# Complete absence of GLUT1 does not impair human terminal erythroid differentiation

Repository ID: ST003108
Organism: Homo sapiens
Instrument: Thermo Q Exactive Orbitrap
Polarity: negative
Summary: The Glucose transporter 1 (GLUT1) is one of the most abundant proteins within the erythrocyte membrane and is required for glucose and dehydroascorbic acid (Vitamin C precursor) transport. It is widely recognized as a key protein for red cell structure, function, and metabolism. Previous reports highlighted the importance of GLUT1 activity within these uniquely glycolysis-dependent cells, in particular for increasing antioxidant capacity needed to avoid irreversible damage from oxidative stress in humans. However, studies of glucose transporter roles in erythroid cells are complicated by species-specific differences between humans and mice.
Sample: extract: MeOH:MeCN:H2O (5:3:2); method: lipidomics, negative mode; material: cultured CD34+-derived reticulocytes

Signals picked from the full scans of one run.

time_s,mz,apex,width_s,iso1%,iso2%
204,481.426,8.0e4,4,-,-
204,937.592,4.6e4,4,-,-
204,315.181,3.6e4,9,-,-
204,235.134,3.4e4,41,-,-
205,815.629,1.4e5,4,-,-
205,290.969,1.3e5,16,-,-
205,423.421,8.1e4,6,-,-
205,475.382,6.8e4,13,-,-
205,725.605,6.3e4,3,-,-
205,495.442,4.9e4,8,-,-
205,157.049,4.5e4,5,-,-
205,307.194,4.4e4,20,-,-
205,229.108,4.4e4,17,-,-
205,259.118,4.3e4,18,-,-
205,148.076,3.5e4,6,-,-
205,187.061,3.3e4,91,-,-
205,224.027,1.2e5,11,-,-
205,770.571,1.1e5,3,49,-
205,897.597,1.1e5,5,-,-
205,812.534,9.3e4,5,-,-
205,833.508,8.1e4,3,-,-
205,953.583,7.5e4,4,62,-
205,968.568,6.6e4,4,-,-
205,681.530,6.1e4,3,-,-
205,520.391,5.3e4,19,-,-
205,220.146,4.3e4,8,-,-
205,207.139,3.7e4,82,-,-
205,286.000,3.5e4,4,-,-
205,719.656,3.5e4,2,-,-
205,202.987,2.8e4,18,-,-
206,840.613,1.4e5,4,37,-
206,920.638,9.6e4,4,59,-
206,881.604,8.2e4,6,-,-
206,882.620,6.5e4,4,-,-
206,216.124,4.3e4,27,-,-
207,824.499,9.1e4,2,59,-
207,835.582,8.4e4,2,-,-
207,866.465,6.6e4,2,-,-
207,317.977,4.0e4,10,-,-
207,622.542,1.1e5,3,49,-
207,886.616,9.8e4,3,-,-
207,625.517,8.4e4,2,-,-
207,762.545,8.2e4,3,-,-
207,952.624,8.0e4,4,-,-
207,675.532,6.2e4,2,-,-
207,672.558,6.2e4,2,-,-
207,866.630,4.4e4,3,-,-
207,949.666,3.8e4,2,-,-
207,910.616,3.3e4,3,-,-
207,152.071,2.7e4,48,-,-
208,536.381,1.1e5,10,33,-
208,663.630,6.3e4,3,-,-
208,695.547,5.4e4,3,-,-
208,730.576,4.9e4,2,-,-
208,337.237,3.1e4,23,-,-
208,955.600,2.7e4,3,-,-
208,936.632,1.3e5,3,53,-
208,912.632,5.4e4,2,-,-
208,946.654,4.5e4,4,-,-
208,188.129,2.5e4,23,-,-
209,883.619,1.3e5,4,39,-
209,823.582,8.6e4,3,-,-
209,899.615,8.5e4,3,-,-
209,451.452,7.0e4,4,-,-
209,316.979,3.2e4,13,-,-
209,835.523,1.5e5,3,49,-
209,832.548,1.3e5,3,44,-
209,808.507,6.7e4,4,63,-
209,839.561,5.3e4,6,-,-
209,837.541,5.1e4,7,-,-
209,928.630,4.6e4,2,-,-
209,190.985,2.4e4,19,-,-
210,633.620,1.1e5,3,43,-
210,764.559,6.9e4,4,-,-
210,906.661,6.4e4,3,-,-
210,465.468,5.7e4,5,-,-
210,299.007,3.0e4,15,-,-
210,709.563,2.9e4,3,-,-
210,795.635,4.4e4,3,-,-
210,861.541,4.0e4,4,-,-
210,142.019,3.1e4,21,-,-
211,857.645,8.5e4,5,-,-
211,951.680,4.9e4,2,-,-
211,723.579,2.6e4,3,-,-
211,860.619,2.6e4,3,-,-
211,675.187,2.6e4,9,-,-
211,898.664,8.4e4,3,56,-
211,236.992,5.3e4,20,-,-
211,271.941,4.8e4,20,-,-
211,832.600,3.6e4,2,-,-
211,283.029,2.7e4,11,-,-
212,175.962,1.9e4,11,-,-
212,882.659,1.1e5,4,55,-
212,754.570,7.5e4,5,-,-
212,238.948,4.3e4,22,-,-
212,885.635,3.8e4,3,-,-
212,737.596,3.6e4,3,-,-
212,246.895,2.7e4,16,-,-
212,245.903,2.5e4,15,-,-
212,155.082,2.3e4,30,-,-
212,145.086,1.9e4,3,-,-
212,288.182,1.6e4,8,-,-
212,247.892,9.8e4,18,-,-
212,143.990,4.2e4,17,-,-
212,863.554,3.7e4,4,-,-
212,171.113,2.3e4,35,-,-
212,172.097,2.2e4,47,-,-
212,197.093,2.0e4,11,-,-
213,728.559,4.8e4,5,-,-
213,705.678,4.3e4,3,48,-
213,836.545,2.5e4,6,-,-
213,231.175,2.4e4,35,-,-
213,286.167,2.2e4,12,-,-
213,217.878,6.2e4,20,-,-
213,244.897,4.7e4,16,-,-
213,845.674,4.3e4,3,-,-
213,908.676,2.6e4,3,-,-
213,178.978,2.2e4,14,-,-
213,207.114,2.0e4,8,-,-
214,723.522,4.5e4,5,-,-
214,171.884,2.8e4,19,-,-
214,131.070,2.1e4,33,-,-
214,198.077,1.6e4,8,-,-
214,874.666,1.3e5,3,50,-
214,847.649,5.8e4,3,-,-
214,848.652,5.5e4,3,61,-
214,170.887,3.2e4,74,-,-
214,189.979,2.7e4,48,-,-
214,198.113,1.8e4,24,-,-
214,201.906,1.7e4,9,-,-
214,180.102,1.7e4,5,-,-
215,675.667,7.7e4,5,-,-
215,197.906,4.5e4,13,-,-
215,794.548,4.2e4,17,-,-
215,897.704,3.8e4,6,66,-
215,199.901,2.0e4,4,-,-
215,299.044,1.8e4,3,-,-
215,493.500,4.9e4,5,-,-
215,627.521,3.9e4,2,-,-
215,219.875,2.3e4,22,-,-
215,916.606,1.7e4,2,-,-
216,423.421,9.2e4,3,28,-
216,865.579,2.4e4,4,-,-
216,765.627,3.1e4,2,-,-
216,195.139,1.8e4,4,-,-
216,174.933,1.7e4,5,-,-
216,161.913,8.4e4,76,-,-
216,507.515,4.9e4,5,34,-
216,173.092,2.8e4,44,-,-
216,228.124,2.1e4,38,-,-
216,258.901,2.0e4,10,-,-
216,158.081,2.0e4,44,-,-
216,240.058,2.0e4,5,-,-
216,211.097,1.6e4,2,-,-
216,190.098,1.4e4,2,-,-
217,240.925,3.1e4,20,-,-
217,172.142,2.0e4,11,-,-
217,245.904,1.8e4,8,-,-
217,165.066,1.8e4,8,-,-
217,389.182,1.7e4,4,-,-
217,869.567,1.8e4,14,-,-
218,208.950,7.4e4,62,-,-
218,819.551,5.1e4,20,-,-
218,707.596,5.0e4,2,-,-
218,231.943,4.0e4,18,-,-
218,747.724,3.5e4,4,66,-
218,437.437,3.4e4,3,-,-
218,249.892,2.6e4,17,-,-
218,197.081,1.5e4,3,-,-
218,704.622,5.5e4,2,-,-
218,792.529,3.3e4,13,66,-
218,849.665,2.4e4,2,-,-
218,147.860,1.7e4,4,-,-
218,873.708,6.1e4,3,58,-
218,1159.169,1.9e4,6,-,-
218,650.140,1.7e4,5,-,-
219,817.536,4.8e4,19,71,-
219,876.682,3.2e4,2,-,-
219,185.911,1.8e4,12,-,-
219,283.156,1.6e4,6,-,-
219,283.229,1.6e4,2,-,-
219,717.714,7.5e4,4,52,-
220,655.553,8.3e4,2,46,-
220,536.550,1.8e4,2,-,-
220,816.533,8.1e4,19,-,-
220,691.520,2.8e4,14,-,-
220,421.187,2.5e4,75,-,-
220,731.729,1.8e4,3,-,-
220,451.453,6.7e4,2,30,-
220,204.924,2.5e4,18,-,-
220,619.484,2.4e4,11,-,-
220,331.177,2.1e4,7,-,-
221,325.311,2.1e4,10,-,-
221,145.086,2.0e4,24,-,-
221,549.562,5.2e4,4,-,-
221,535.546,4.9e4,5,-,-
221,789.771,3.8e4,3,-,-
221,153.066,2.6e4,49,-,-
221,220.147,1.9e4,19,-,-
221,151.050,1.9e4,35,-,-
